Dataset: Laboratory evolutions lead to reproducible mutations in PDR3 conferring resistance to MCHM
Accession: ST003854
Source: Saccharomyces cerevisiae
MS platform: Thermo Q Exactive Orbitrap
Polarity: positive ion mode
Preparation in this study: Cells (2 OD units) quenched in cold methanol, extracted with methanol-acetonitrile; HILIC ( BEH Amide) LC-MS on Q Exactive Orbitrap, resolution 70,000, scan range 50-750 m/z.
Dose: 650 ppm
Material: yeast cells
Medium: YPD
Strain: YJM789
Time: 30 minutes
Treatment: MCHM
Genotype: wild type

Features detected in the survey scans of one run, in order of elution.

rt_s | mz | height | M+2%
272 | 155.129 | 8.1e4 | -
272 | 116.082 | 5.8e4 | -
273 | 396.332 | 5.3e4 | -
273 | 104.071 | 4.6e4 | -
273 | 338.218 | 6.1e4 | -
273 | 424.254 | 5.7e4 | -
273 | 59.050 | 5.6e4 | -
275 | 469.393 | 5.6e4 | -
275 | 534.328 | 5.6e4 | -
275 | 558.348 | 5.5e4 | -
275 | 506.297 | 5.4e4 | -
275 | 151.112 | 4.4e4 | -
276 | 268.104 | 8.7e4 | -
276 | 537.536 | 5.8e4 | -
276 | 126.128 | 5.8e4 | -
276 | 351.294 | 5.3e4 | -
277 | 382.317 | 4.9e4 | -
277 | 408.223 | 6.4e4 | -
277 | 549.383 | 5.6e4 | -
277 | 430.280 | 5.3e4 | -
278 | 61.042 | 3.1e5 | -
278 | 284.295 | 6.3e4 | -
278 | 492.317 | 6.2e4 | -
278 | 681.484 | 6.0e4 | -
278 | 384.347 | 5.8e4 | -
278 | 398.239 | 5.5e4 | -
278 | 520.313 | 5.4e4 | -
279 | 550.629 | 7.2e4 | -
279 | 364.270 | 7.1e4 | -
279 | 141.114 | 6.0e4 | -
279 | 450.379 | 5.8e4 | -
279 | 106.050 | 4.7e4 | -
280 | 338.218 | 6.2e4 | -
281 | 315.179 | 5.8e4 | -
281 | 291.253 | 5.6e4 | -
281 | 358.223 | 7.2e4 | -
281 | 340.197 | 7.0e4 | -
281 | 244.227 | 5.3e4 | -
281 | 453.168 | 5.1e4 | -
282 | 450.306 | 6.0e4 | -
282 | 558.349 | 5.2e4 | -
282 | 268.212 | 5.0e4 | -
283 | 267.160 | 4.8e4 | -
285 | 344.207 | 6.0e4 | -
285 | 356.192 | 6.2e4 | -
285 | 520.313 | 5.7e4 | -
285 | 286.202 | 5.4e4 | -
285 | 322.186 | 5.4e4 | -
286 | 480.281 | 6.4e4 | -
286 | 334.338 | 6.0e4 | -
286 | 514.322 | 6.0e4 | -
286 | 89.060 | 5.3e4 | -
286 | 57.070 | 4.8e4 | -
286 | 436.364 | 4.8e4 | -
287 | 137.108 | 6.5e4 | -
287 | 130.534 | 6.4e4 | -
287 | 116.144 | 5.7e4 | -
287 | 145.979 | 4.9e4 | -
288 | 157.109 | 6.5e4 | -
288 | 172.153 | 5.0e4 | -
289 | 102.132 | 9.0e4 | -
289 | 390.285 | 5.4e4 | -
290 | 235.170 | 5.3e4 | -
290 | 420.296 | 5.2e4 | -
291 | 98.097 | 5.9e4 | -
291 | 111.081 | 5.5e4 | -
291 | 192.175 | 4.7e4 | -
292 | 469.393 | 5.5e4 | -
293 | 226.181 | 6.0e4 | -
293 | 506.333 | 5.8e4 | -
293 | 506.297 | 5.4e4 | -
293 | 117.139 | 5.2e4 | -
293 | 282.299 | 5.0e4 | -
293 | 439.382 | 4.8e4 | -
293 | 145.097 | 5.5e4 | -
293 | 268.212 | 4.6e4 | -
294 | 430.280 | 5.3e4 | -
295 | 267.160 | 4.9e4 | -
